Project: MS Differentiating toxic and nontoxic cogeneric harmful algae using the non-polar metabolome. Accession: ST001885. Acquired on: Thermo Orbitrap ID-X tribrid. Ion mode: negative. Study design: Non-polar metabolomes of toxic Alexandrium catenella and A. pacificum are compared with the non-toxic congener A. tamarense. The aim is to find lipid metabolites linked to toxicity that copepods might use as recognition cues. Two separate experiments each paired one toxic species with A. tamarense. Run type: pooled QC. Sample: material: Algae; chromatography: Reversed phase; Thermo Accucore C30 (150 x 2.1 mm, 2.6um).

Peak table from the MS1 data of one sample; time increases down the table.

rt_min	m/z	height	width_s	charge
3.00	346.177	1.4e5	4	-
3.00	651.484	1.4e5	7	-
3.00	591.463	1.2e5	4	-
3.01	1732.013	6.9e5	3	1
3.01	741.495	4.4e5	5	1
3.01	940.513	3.9e5	4	1
3.01	828.518	2.3e5	4	1
3.01	835.501	2.3e5	4	1
3.01	883.627	1.2e5	5	-
3.02	1531.950	4.2e5	3	1
3.02	941.516	1.4e5	4	-
3.02	953.213	1.4e5	4	1
3.02	589.447	1.2e5	4	-
3.03	383.353	5.4e5	4	1
3.03	195.811	4.8e5	3	-
3.03	199.805	2.8e5	3	-
3.04	897.570	2.6e5	7	1
3.04	1771.112	1.6e5	4	1
3.04	539.506	1.4e5	13	-
3.04	771.484	1.4e5	4	1
3.05	859.545	1.2e5	4	-
3.06	837.585	5.3e5	4	1
3.06	931.689	3.4e5	4	1
3.06	967.665	2.1e5	6	-
3.06	929.549	1.3e5	4	-
3.06	1044.604	1.3e5	3	-
3.07	802.548	3.3e5	4	1
3.07	842.564	2.2e5	2	1
3.07	883.483	2.1e5	3	-
3.07	1212.917	1.3e5	15	-
3.07	797.451	1.2e5	4	-
3.08	505.333	5.2e5	4	1
3.08	817.502	4.9e5	4	-
3.08	764.436	4.8e5	3	1
3.08	781.478	3.6e5	4	1
3.08	440.383	2.0e5	5	-
3.08	668.466	1.8e5	2	-
3.08	550.413	1.2e5	2	-
3.09	567.499	5.5e5	4	1
3.09	816.481	4.1e5	4	1
3.09	704.495	3.4e5	4	1
3.09	937.534	2.8e5	2	-
3.09	741.433	1.8e5	3	-
3.09	502.355	1.6e5	3	-
3.09	814.530	1.6e5	3	-
3.09	159.975	1.5e5	4	-
3.09	715.455	1.5e5	3	-
3.09	341.004	1.3e5	9	-
3.09	709.599	1.2e5	12	-
3.09	771.444	1.2e5	4	-
3.10	1543.056	4.7e5	3	1
3.10	702.472	2.6e5	4	-
3.10	792.473	2.6e5	3	1
3.10	725.439	2.4e5	4	1
3.10	832.476	2.1e5	3	-
3.10	619.530	1.9e5	18	-
3.10	727.455	1.7e5	3	-
3.10	1688.095	1.6e5	3	1
3.10	672.497	1.5e5	3	-
3.10	327.233	1.5e5	14	-
3.10	437.023	1.4e5	14	-
3.10	648.484	1.3e5	6	-
3.10	384.189	1.2e5	3	-
3.10	605.397	1.2e5	6	-
3.11	669.404	6.6e5	4	1
3.11	863.200	5.0e5	4	1
3.11	858.501	4.6e5	3	1
3.11	283.265	3.7e5	3	-
3.11	791.511	2.8e5	7	1
3.11	481.463	2.4e5	7	-
3.11	855.595	2.1e5	4	1
3.11	795.506	1.9e5	4	1
3.11	619.437	1.4e5	3	-
3.11	969.524	1.2e5	5	1
3.12	896.517	3.0e5	3	1
3.12	641.463	1.6e5	6	-
3.12	776.486	1.3e5	3	-
3.12	788.486	7.0e5	4	-
3.12	1673.098	6.9e5	3	1
3.12	696.542	3.2e5	6	1
3.12	1253.773	2.0e5	3	1
3.12	750.514	1.6e5	5	-
3.12	744.459	1.5e5	2	-
3.12	685.443	1.5e5	2	-
3.12	405.017	1.3e5	14	-
3.12	1707.016	1.3e5	2	-
3.13	768.527	4.9e5	4	-
3.13	740.458	4.7e5	4	1
3.13	669.452	3.2e5	5	1
3.13	173.436	2.3e5	6	-
3.13	944.572	1.6e5	3	-
3.14	763.389	2.6e5	4	1
3.14	729.472	2.5e5	4	1
3.14	662.446	2.3e5	4	-
3.14	1031.595	1.8e5	3	-
3.15	939.530	6.9e5	4	1
3.15	673.468	3.7e5	10	1
3.15	574.414	2.8e5	3	1
3.15	549.490	2.6e5	8	-
3.15	703.456	2.6e5	6	1
3.15	550.494	1.7e5	6	-
3.15	715.479	1.6e5	11	-
3.16	766.547	7.6e5	3	1
3.16	741.495	6.4e5	4	1
3.16	741.472	6.1e5	4	1
3.16	1559.981	5.3e5	3	1
3.16	397.369	4.0e5	4	1
3.16	1055.595	3.2e5	4	1
3.16	641.478	3.1e5	4	1
3.16	728.459	2.6e5	3	-
3.16	692.422	2.5e5	3	-
3.16	879.503	2.3e5	3	1
3.16	680.511	2.2e5	4	1
3.16	679.552	2.1e5	4	-
3.16	231.932	1.9e5	6	-
3.16	769.530	1.9e5	4	-
3.16	1253.824	1.8e5	2	-
3.16	791.501	1.8e5	3	-
3.16	293.176	1.7e5	12	-
3.16	717.494	1.6e5	6	-
3.16	985.518	1.6e5	2	1
3.16	423.385	1.4e5	8	-
3.16	551.506	1.3e5	5	-
3.16	765.625	1.3e5	3	-
3.16	751.609	1.3e5	8	-
3.16	639.382	1.3e5	3	-
3.16	647.453	1.2e5	9	-
3.16	796.462	1.2e5	3	-
3.17	769.464	7.2e5	3	1
3.17	197.808	6.9e5	2	-
3.17	479.448	5.6e5	4	1
3.17	199.805	4.2e5	2	-
3.17	453.395	4.1e5	4	1
3.17	686.477	4.1e5	3	1
3.17	651.557	3.8e5	12	1
3.17	409.311	2.5e5	2	-
3.17	299.099	2.5e5	5	-
3.17	621.546	2.4e5	5	1
3.17	955.564	2.4e5	4	1
3.17	170.833	2.4e5	2	-
3.17	495.370	2.3e5	2	-
3.17	563.504	2.2e5	3	-
3.17	635.525	2.2e5	5	-
3.17	605.515	1.5e5	3	-
3.17	693.604	1.5e5	5	-
3.17	911.585	1.5e5	4	-
3.17	608.534	1.5e5	8	-
3.17	863.499	1.4e5	7	1
3.17	345.104	1.3e5	4	-
3.17	172.830	1.3e5	2	-
3.18	665.463	6.4e5	4	1
3.18	195.811	5.9e5	2	-
3.18	439.380	5.8e5	4	-
3.18	1527.942	5.3e5	3	1
3.18	831.455	5.1e5	4	1
3.18	711.505	3.9e5	4	1
3.18	479.411	3.0e5	14	-
3.18	411.384	2.9e5	3	1
3.18	950.529	2.5e5	3	1
3.18	493.427	2.5e5	4	1
3.18	607.567	2.2e5	6	1
3.18	551.469	2.2e5	4	1
3.18	481.427	2.1e5	4	1
3.18	580.502	2.0e5	4	-
3.18	577.483	1.9e5	3	-
3.18	485.433	1.8e5	4	-
3.18	733.574	1.4e5	3	-
3.18	677.572	1.4e5	9	-
3.18	914.579	1.2e5	4	-
3.18	735.615	1.2e5	10	-
3.18	633.546	1.2e5	9	-
3.18	681.567	1.2e5	12	-
3.19	839.564	5.9e5	7	1
3.19	1535.980	5.8e5	2	1
3.19	807.482	2.6e5	3	-
3.19	887.532	2.0e5	3	-
3.19	665.572	1.9e5	11	1
3.19	600.430	1.6e5	4	-
3.19	809.480	1.5e5	2	-
3.19	1591.029	1.5e5	3	-
3.19	656.466	1.3e5	2	-
3.19	511.438	1.3e5	5	-
3.20	1143.633	4.4e5	4	1
3.20	885.498	3.9e5	3	1
3.20	981.580	2.4e5	4	1
3.20	767.486	1.4e5	5	-
3.21	223.029	6.5e5	4	-
3.21	240.060	3.9e5	4	-
3.21	1635.065	3.0e5	3	1
3.21	314.078	1.8e5	3	-
3.21	858.575	1.5e5	3	-
3.21	387.097	1.2e5	4	-
3.22	765.480	3.5e5	2	-
3.22	1689.108	3.2e5	3	1
3.22	165.041	2.7e5	4	-
3.22	867.188	1.3e5	3	1
3.22	883.208	1.3e5	4	-
3.23	459.327	2.3e5	3	-
3.23	1915.198	2.1e5	3	1
3.23	945.203	1.6e5	3	1
3.23	984.583	5.9e5	4	1
3.23	906.567	4.5e5	4	1
3.23	931.688	1.3e5	4	1
3.24	788.486	2.3e5	4	-
3.24	753.471	1.9e5	8	1
3.24	505.333	1.4e5	3	-
3.24	856.558	1.2e5	6	1
3.25	828.548	1.5e5	3	-
3.26	818.496	5.8e5	4	1
3.26	792.491	1.7e5	5	1
3.27	644.474	2.3e5	4	-
3.27	691.455	2.0e5	6	-
3.27	756.541	2.0e5	2	1
3.27	756.529	1.2e5	3	-
3.28	743.510	2.7e5	6	1
3.28	575.504	1.5e5	12	-
3.28	886.557	1.2e5	7	-
3.29	806.535	6.8e5	6	1
3.29	791.487	3.7e5	4	-
3.29	1639.093	3.3e5	3	1
3.29	650.500	1.9e5	5	1
3.30	718.511	5.8e5	6	1
3.30	790.548	2.2e5	5	-
3.31	716.532	7.5e5	4	1
3.31	1422.993	3.5e5	4	1
3.31	756.542	2.4e5	3	1
3.32	760.558	1.5e5	6	1
3.33	884.551	7.3e5	7	1
3.33	839.498	4.4e5	6	1
3.33	651.426	2.7e5	3	1
3.33	779.487	2.0e5	6	-
3.34	922.561	4.7e5	4	1
3.34	634.505	1.9e5	3	1
3.34	1027.233	1.8e5	4	1
3.34	831.537	1.7e5	5	1
3.34	549.433	1.2e5	3	-
3.35	789.495	6.1e5	4	1
3.35	695.433	4.3e5	4	1
3.35	748.498	3.7e5	3	-
3.35	853.580	3.4e5	4	1
3.35	985.519	2.1e5	5	1
3.35	860.590	1.4e5	4	-
3.35	653.572	1.2e5	8	1
3.35	955.564	7.2e5	4	1
3.35	821.553	3.5e5	4	1
3.35	670.482	3.1e5	3	1
3.35	649.479	1.9e5	7	1
3.35	373.010	1.7e5	8	-
3.35	665.463	1.6e5	4	-
3.36	581.515	4.4e5	8	-
3.36	890.600	2.0e5	3	1
3.36	1560.068	1.3e5	3	-
3.36	755.487	1.2e5	3	-
3.37	643.479	3.8e5	4	1
3.37	1095.633	2.1e5	4	1
3.38	981.580	6.1e5	5	1
3.38	691.479	5.4e5	8	1
3.38	855.488	4.6e5	4	1
3.38	819.538	3.4e5	4	1
3.38	984.839	3.2e5	3	1
3.38	693.495	3.0e5	4	1
3.38	741.495	2.9e5	6	-
3.38	1001.514	2.9e5	4	1
3.38	817.511	2.3e5	4	1
3.38	625.422	2.1e5	5	1
3.38	718.466	2.0e5	4	1
3.38	637.541	1.9e5	8	-
3.38	677.572	1.5e5	9	1
3.38	345.104	1.2e5	7	-
3.38	341.004	1.2e5	9	-
3.39	842.579	4.5e5	6	1
3.39	1183.909	4.0e5	4	1
3.39	607.530	3.2e5	7	1
3.39	591.535	1.7e5	6	-
3.39	715.479	1.6e5	7	1
3.39	1576.009	1.5e5	2	1
3.39	595.494	1.4e5	7	-
3.39	691.588	1.3e5	10	-
3.39	551.506	1.2e5	11	1
3.39	481.427	1.2e5	6	-
3.40	827.786	6.8e5	4	1
3.40	159.975	3.4e5	4	-
3.40	458.397	3.4e5	4	1
3.40	800.486	3.0e5	5	1
3.40	686.477	2.7e5	4	-
3.40	652.479	2.4e5	4	1
3.40	791.543	2.1e5	3	-
3.40	993.663	2.0e5	4	1
3.40	582.518	1.8e5	8	-
3.40	293.176	1.4e5	7	-
3.40	871.519	1.4e5	3	-
3.40	675.484	1.3e5	8	-
3.40	676.448	1.3e5	2	-
3.41	651.484	6.4e5	4	1
3.41	773.500	4.6e5	3	1
3.41	689.463	4.5e5	4	1
3.41	949.535	3.5e5	3	1
3.41	509.395	3.0e5	4	1
3.41	679.588	2.6e5	6	1
3.41	1006.578	1.9e5	4	-
3.41	156.981	1.7e5	4	-
3.41	725.500	1.6e5	9	-
3.41	619.530	1.5e5	6	1
3.41	623.435	1.3e5	6	-
3.41	391.001	1.3e5	32	-
3.42	565.520	8.1e5	5	1
3.42	971.554	6.9e5	4	1
3.42	595.530	5.3e5	5	1
3.42	861.585	5.0e5	4	1
3.42	467.411	3.8e5	6	1
3.42	1010.854	3.1e5	3	1
3.42	437.400	2.1e5	7	1
3.42	533.389	1.9e5	3	-
3.42	355.019	1.4e5	11	-
3.42	505.464	1.2e5	4	-
3.42	805.559	1.2e5	4	-
3.43	664.516	6.7e5	3	1
3.43	453.395	4.7e5	8	1
3.43	621.546	3.8e5	6	1
3.43	744.482	3.5e5	3	1
3.43	602.446	2.7e5	4	-
3.43	878.600	2.7e5	4	1
3.43	680.430	2.4e5	3	1
3.43	683.420	2.3e5	3	1
3.43	792.563	2.3e5	3	1
3.43	509.495	2.0e5	6	1
3.43	693.604	1.8e5	5	-
3.43	654.487	1.8e5	3	-
3.43	627.484	1.6e5	3	-
3.43	846.528	1.5e5	7	1
3.43	231.932	1.4e5	11	-
3.43	551.469	1.4e5	9	-
3.43	455.014	1.3e5	9	-
3.43	676.487	1.2e5	7	-
3.43	525.454	1.2e5	6	-
3.44	813.516	6.4e5	4	1
3.44	579.535	4.1e5	6	1
3.44	743.487	3.3e5	3	-
3.44	792.527	3.0e5	6	1
3.44	609.546	2.4e5	6	-
3.44	933.502	1.7e5	4	1
3.44	170.833	1.4e5	7	-
3.44	769.563	1.2e5	6	-
3.45	493.427	3.3e5	12	1
3.45	869.542	2.9e5	5	-
3.45	822.537	1.2e5	3	-
3.46	868.595	2.6e5	4	1
3.46	1553.956	2.4e5	6	1
3.46	1618.057	1.3e5	3	1
3.47	577.520	6.4e5	6	1
3.47	1015.529	2.9e5	6	1
3.47	1614.028	2.2e5	2	1
3.47	1161.892	1.8e5	6	1
3.47	686.500	1.5e5	3	-
3.47	697.450	1.4e5	5	-
3.47	610.549	1.3e5	8	-
3.47	868.513	5.0e5	5	1
3.47	628.461	4.4e5	7	1
3.47	771.546	2.9e5	3	-
3.47	759.491	2.5e5	3	-
3.47	640.461	2.3e5	6	1
3.47	809.490	2.0e5	4	-
3.47	831.473	1.3e5	4	-
3.47	763.466	1.2e5	5	-
3.48	1632.005	7.5e5	5	1
3.48	813.481	2.5e5	5	1
3.48	1537.048	1.5e5	3	1
3.48	777.250	1.3e5	3	-
3.48	753.979	1.2e5	3	-
3.48	805.503	1.2e5	4	-
3.49	730.475	3.4e5	4	-
3.49	173.435	2.9e5	5	-
3.49	1403.972	1.6e5	4	1
3.49	748.515	1.6e5	4	-
3.49	724.573	1.4e5	5	-
3.49	869.517	1.3e5	6	-
3.49	650.500	1.3e5	8	-
3.49	867.413	1.2e5	4	-
3.50	1145.682	6.3e5	4	1
3.50	1437.981	1.5e5	3	1
3.50	791.419	1.5e5	4	-
3.50	1632.069	1.3e5	4	1
3.51	999.499	3.3e5	3	1
3.51	173.436	2.6e5	8	-
3.51	1600.045	1.6e5	4	1
3.51	1064.536	1.2e5	5	1
3.51	673.469	1.2e5	7	-
3.52	1366.976	6.0e5	3	1
3.52	705.471	3.9e5	4	1
3.52	877.580	2.4e5	4	1
3.52	1386.981	2.3e5	2	-
3.52	225.008	2.2e5	4	-
3.52	891.530	2.1e5	6	1
3.52	870.561	2.0e5	6	-
3.52	721.450	1.5e5	4	1
3.52	1238.782	1.4e5	2	-
3.52	809.509	1.4e5	3	-
3.52	796.522	1.2e5	4	-
3.53	195.811	4.8e5	2	-
3.53	199.805	2.5e5	3	-
